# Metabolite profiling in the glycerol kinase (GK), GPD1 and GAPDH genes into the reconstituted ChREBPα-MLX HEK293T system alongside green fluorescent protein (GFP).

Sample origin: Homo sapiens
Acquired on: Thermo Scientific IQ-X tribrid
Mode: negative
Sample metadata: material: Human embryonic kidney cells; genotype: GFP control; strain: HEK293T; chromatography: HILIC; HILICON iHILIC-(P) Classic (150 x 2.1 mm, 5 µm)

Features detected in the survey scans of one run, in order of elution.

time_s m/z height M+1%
579 134.916 5.0e4 -
579 289.068 4.8e4 12
579 118.942 2.8e4 -
579 603.955 2.2e4 -
581 387.035 1.1e5 -
581 195.927 8.5e4 -
581 232.883 6.5e4 -
581 176.917 6.0e4 -
581 271.057 5.6e4 -
581 499.978 5.5e4 -
581 216.909 3.9e4 -
581 96.956 3.7e4 -
581 194.938 3.6e4 -
581 194.917 3.5e4 -
581 321.055 3.3e4 28
581 196.885 2.5e4 -
581 96.965 2.2e4 -
582 293.534 4.4e4 -
582 686.041 2.9e4 -
582 243.018 1.9e4 -
584 252.915 2.5e4 -
586 191.020 1.8e5 6
586 275.088 1.6e5 10
586 254.991 1.5e4 -
586 318.094 1.4e4 -
586 373.055 1.4e4 -
587 78.959 1.4e5 -
587 172.999 2.3e4 -
587 96.977 1.8e4 -
589 243.062 3.6e4 11
590 130.033 1.6e4 -
592 173.016 4.4e4 -
592 132.030 2.9e4 -
592 353.004 2.2e4 -
592 123.025 1.8e4 -
592 144.030 1.6e4 -
593 78.959 1.4e5 -
593 166.975 1.2e5 -
593 649.100 7.7e4 28
593 306.067 7.2e4 28
593 633.125 4.7e4 -
593 111.020 1.8e4 -
593 325.071 1.8e4 -
593 113.036 1.7e4 -
593 272.089 1.6e4 -
593 304.061 1.5e4 -
596 371.538 1.5e5 27
598 744.083 1.8e5 25
598 111.004 2.6e4 -
598 89.021 1.4e4 -
600 231.000 1.2e5 15
600 293.997 7.7e4 -
600 168.999 6.8e4 11
600 228.975 5.3e4 -
600 126.989 4.2e4 13
600 465.982 3.5e4 -
600 372.970 3.3e4 17
600 74.994 3.3e4 -
600 154.998 3.1e4 -
600 95.006 3.0e4 -
600 255.995 2.1e4 -
600 96.977 2.0e4 -
600 184.955 1.9e4 -
600 273.010 1.9e4 -
600 167.991 1.6e4 -
600 151.984 1.5e4 -
600 190.323 1.5e4 -
600 191.720 1.5e4 -
600 243.472 1.5e4 -
600 237.984 1.4e4 -
600 130.999 1.3e4 -
601 76.970 1.2e5 -
601 191.011 1.2e5 -
601 217.016 1.0e5 8
601 405.016 8.9e4 23
601 191.032 6.1e4 -
601 114.996 3.9e4 -
601 191.035 2.8e4 -
601 597.043 2.4e4 -
601 216.020 2.3e4 -
601 391.032 2.0e4 -
601 421.002 1.8e4 -
601 406.992 1.6e4 -
601 191.044 1.5e4 -
601 502.993 1.3e4 -
603 275.017 1.3e5 8
604 273.002 2.7e4 -
604 490.179 1.4e4 -
606 535.084 1.2e5 38
606 356.387 2.1e4 42
606 696.957 1.8e4 39
607 370.020 1.8e4 -
609 493.945 2.1e5 35
609 402.994 1.7e5 12
609 273.464 1.2e5 22
609 252.961 9.5e4 -
609 290.967 6.5e4 -
609 520.916 5.8e4 8
609 547.936 5.0e4 27
609 564.951 4.7e4 22
609 392.903 3.9e4 18
609 505.431 3.8e4 26
609 90.971 3.1e4 -
609 473.473 3.0e4 32
609 542.886 2.5e4 28
609 735.930 2.0e4 45
609 602.907 2.0e4 21
609 240.977 1.8e4 -
609 746.916 1.6e4 62
609 281.972 1.5e4 -
609 463.986 1.5e4 24
609 269.950 1.4e4 -
609 526.912 1.3e4 -
610 301.531 4.2e4 27
610 554.500 3.0e4 47
610 512.922 2.2e4 32
610 274.464 1.6e4 52
612 96.977 1.7e4 -
613 175.025 2.8e4 -
613 262.057 1.6e4 -
613 338.048 1.3e4 -
615 205.035 8.5e4 9
617 112.986 1.3e5 -
618 76.970 1.5e5 -
618 303.458 4.1e4 26
618 96.977 2.4e4 -
618 172.958 2.3e4 -
618 89.021 2.0e4 -
620 607.923 3.0e4 25
620 585.954 2.8e4 -
621 386.033 1.7e4 -
623 161.009 8.7e4 -
623 73.029 3.8e4 -
623 338.005 2.5e4 -
623 99.009 1.8e4 -
626 376.944 7.3e4 8
626 716.940 3.7e4 14
626 339.012 3.4e4 -
626 339.008 2.6e4 -
626 391.032 1.3e4 -
627 129.019 1.2e5 -
627 154.999 8.7e4 7
627 304.078 7.6e4 10
627 169.492 5.9e4 31
627 259.022 4.7e4 -
627 360.971 4.4e4 11
627 821.972 4.2e4 20
627 286.068 2.7e4 -
627 84.747 2.4e4 -
627 700.963 2.2e4 -
627 241.012 1.9e4 -
627 138.980 1.9e4 -
627 84.748 1.9e4 -
629 503.946 1.4e5 26
629 191.010 6.4e4 -
629 272.973 6.3e4 24
629 421.468 5.2e4 29
629 402.011 4.6e4 7
629 252.469 4.3e4 18
629 843.943 2.4e4 33
629 281.480 2.0e4 35
629 360.958 1.9e4 -
629 264.975 1.8e4 -
629 546.952 1.7e4 -
629 110.036 1.6e4 -
629 521.957 1.6e4 -
629 492.962 1.5e4 -
631 519.932 1.9e4 -
632 264.952 2.6e4 -
632 247.963 2.4e4 -
632 398.955 2.4e4 -
632 149.987 2.3e4 -
632 304.941 1.6e4 -
634 126.056 1.4e5 6
634 82.066 5.1e4 -
634 230.013 4.0e4 9
634 170.046 3.3e4 -
634 160.044 2.8e4 -
634 96.960 2.4e4 -
634 196.895 1.5e4 -
635 100.040 4.2e4 -
637 422.087 2.0e5 15
637 210.540 2.6e4 26
638 112.986 1.5e5 -
638 183.996 5.9e4 -
638 143.035 4.0e4 -
640 147.030 1.1e5 4
640 230.530 1.8e4 -
640 406.955 1.7e4 -
642 101.024 1.1e5 -
642 96.977 2.9e4 -
642 116.900 1.5e4 -
643 126.031 3.7e4 -
645 294.993 6.8e4 8
645 616.982 4.4e4 17
645 113.024 4.1e4 -
645 402.994 2.9e4 -
645 372.970 2.0e4 18
645 289.010 2.0e4 -
645 601.007 1.9e4 -
645 293.997 1.8e4 -
646 133.014 1.1e5 4
646 115.004 5.8e4 -
646 120.996 2.6e4 -
646 177.004 1.4e4 -
646 654.937 1.4e4 -
648 176.843 1.4e4 -
650 101.024 1.1e5 -
650 134.895 7.0e4 -
650 131.994 2.9e4 -
650 87.045 2.3e4 -
650 136.892 2.0e4 -
651 233.030 4.5e4 -
651 145.014 4.2e4 -
651 404.131 2.5e4 -
651 226.980 2.1e4 -
651 272.883 2.0e4 -
653 272.992 4.6e4 -
653 390.115 1.9e4 -
653 482.038 1.8e4 -
654 132.030 4.8e4 -
654 175.036 4.2e4 -
654 125.024 4.2e4 -
654 429.020 1.6e4 -
656 388.944 7.2e4 -
656 532.968 7.0e4 37
656 272.472 3.8e4 -
656 74.994 3.4e4 12
656 90.971 2.9e4 -
656 603.973 2.0e4 -
656 551.945 2.0e4 41
656 544.454 1.7e4 -
656 463.986 1.5e4 -
656 586.958 1.4e4 -
657 442.016 8.8e4 13
657 559.938 5.9e4 11
657 581.909 3.1e4 36
657 565.934 1.4e4 -
659 246.062 2.1e4 -
659 376.099 1.6e4 -
659 116.900 1.5e4 -
662 362.084 2.3e4 -
664 201.135 5.1e4 9
664 126.031 4.3e4 -
664 210.992 2.0e4 -
665 418.955 1.6e4 -
667 101.024 1.1e5 5
667 103.999 1.6e4 -
667 174.988 1.4e4 -
669 91.030 3.6e4 -
670 82.030 3.4e4 -
670 178.843 1.3e4 -
672 74.025 2.0e5 -
672 112.986 1.7e5 -
672 115.040 3.1e4 -
672 176.843 2.3e4 -
672 235.953 1.7e4 -
673 208.934 8.0e4 -
673 85.004 3.3e4 -
673 210.931 3.3e4 -
673 97.029 2.9e4 -
675 116.928 1.3e5 -
675 121.029 7.2e4 -
675 232.924 2.1e4 -
675 71.014 1.9e4 -
675 112.937 1.8e4 -
675 196.903 1.3e4 -
677 130.087 1.2e5 -
677 272.883 5.3e4 -
677 195.906 4.7e4 9
677 286.912 1.8e4 -
677 192.911 1.6e4 -
677 116.900 1.6e4 -
677 236.861 1.4e4 -
678 165.019 8.7e4 -
678 209.009 2.5e4 -
681 91.028 2.6e4 -
681 114.933 2.5e4 -
683 98.025 1.2e5 6
683 102.020 8.6e4 -
683 80.965 8.1e4 -
683 126.905 5.4e4 -
683 220.887 1.6e4 -
683 128.072 1.4e4 -
685 96.977 3.3e4 -
686 136.863 1.8e4 -
686 788.251 1.3e4 60
688 132.868 6.1e4 -
688 134.865 4.2e4 -
688 154.947 3.4e4 -
688 116.900 1.6e4 -
688 143.915 1.4e4 -
688 224.165 1.3e4 -
689 172.958 1.3e5 -
689 126.031 4.8e4 -
689 170.997 2.8e4 -
689 305.047 1.4e4 -
689 99.009 1.3e4 -
691 94.993 8.3e4 -
691 473.038 5.5e4 14
691 236.015 3.0e4 -
691 204.034 2.8e4 -
694 110.025 1.4e5 -
694 90.028 1.2e5 -
696 86.025 2.2e4 -
696 717.043 2.2e4 -
696 84.009 2.1e4 -
696 320.033 1.6e4 -
697 128.527 1.4e5 -
697 641.131 1.3e5 27
697 679.086 1.3e5 27
697 146.046 1.1e5 6
697 358.018 1.1e5 13
697 284.041 8.7e4 11
697 172.061 8.5e4 9
697 663.112 7.3e4 22
697 173.009 7.3e4 9
697 137.533 4.4e4 -
697 196.061 3.8e4 -
697 80.015 3.6e4 -
697 75.513 3.4e4 -
697 80.016 3.0e4 -
697 75.514 2.8e4 -
697 150.522 2.4e4 -
697 424.036 2.1e4 -
697 107.522 1.9e4 -
697 258.062 1.9e4 -
697 210.992 1.7e4 -
697 129.029 1.4e4 -
699 419.987 5.9e4 19
699 342.044 5.4e4 12
699 586.216 2.1e4 24
699 701.067 1.9e4 -
699 380.029 1.8e4 -
705 134.894 3.7e4 -
705 96.977 3.1e4 -
706 131.082 1.0e5 -
706 126.031 4.8e4 -
706 232.924 2.0e4 -
708 154.947 3.9e4 -
711 98.967 1.2e5 -
711 101.024 1.0e5 -
718 96.977 3.5e4 -
718 220.887 2.2e4 -
719 102.019 8.0e4 -
719 505.979 3.4e4 -
719 159.114 3.4e4 10
719 132.868 2.1e4 -
719 116.900 1.7e4 -
719 252.486 1.3e4 -
721 95.980 6.3e4 -
722 112.985 1.7e5 -
722 100.985 4.4e4 -
722 148.040 1.7e4 -
722 134.865 1.5e4 -
727 236.861 1.8e4 -
729 129.019 1.3e4 -
730 116.928 1.0e5 -
730 224.165 2.1e4 -
735 134.047 1.6e5 -
738 119.976 1.8e4 -
738 286.912 1.5e4 -
740 210.931 3.4e4 -
740 485.198 2.2e4 16
740 99.009 1.3e4 -
742 111.009 2.1e5 -
742 272.883 4.3e4 -
742 195.905 4.2e4 7
742 129.019 2.3e4 -
742 192.911 1.4e4 -
743 118.942 1.7e5 -
743 265.147 1.2e5 13
743 276.847 6.5e4 -
743 158.925 3.4e4 -
743 260.873 2.8e4 -
743 173.009 2.3e4 -
743 314.803 1.9e4 -
743 96.960 1.8e4 -
743 272.150 1.7e4 -
743 298.829 1.6e4 -
743 116.900 1.4e4 -
743 320.062 1.4e4 -
743 135.945 1.4e4 -
743 307.079 1.4e4 -
745 208.934 8.2e4 -
745 170.997 3.6e4 -
745 235.953 2.2e4 -
750 309.170 1.9e4 -
751 123.902 2.3e4 -
754 319.063 6.6e4 -
754 145.091 2.6e4 -
754 327.181 1.8e4 21
756 154.062 1.7e4 -
756 185.090 1.3e4 -
756 230.075 1.3e4 -
757 169.098 8.7e4 12
757 313.185 8.0e4 14
757 237.124 7.2e4 14
757 145.105 6.1e4 6
757 329.159 4.7e4 13
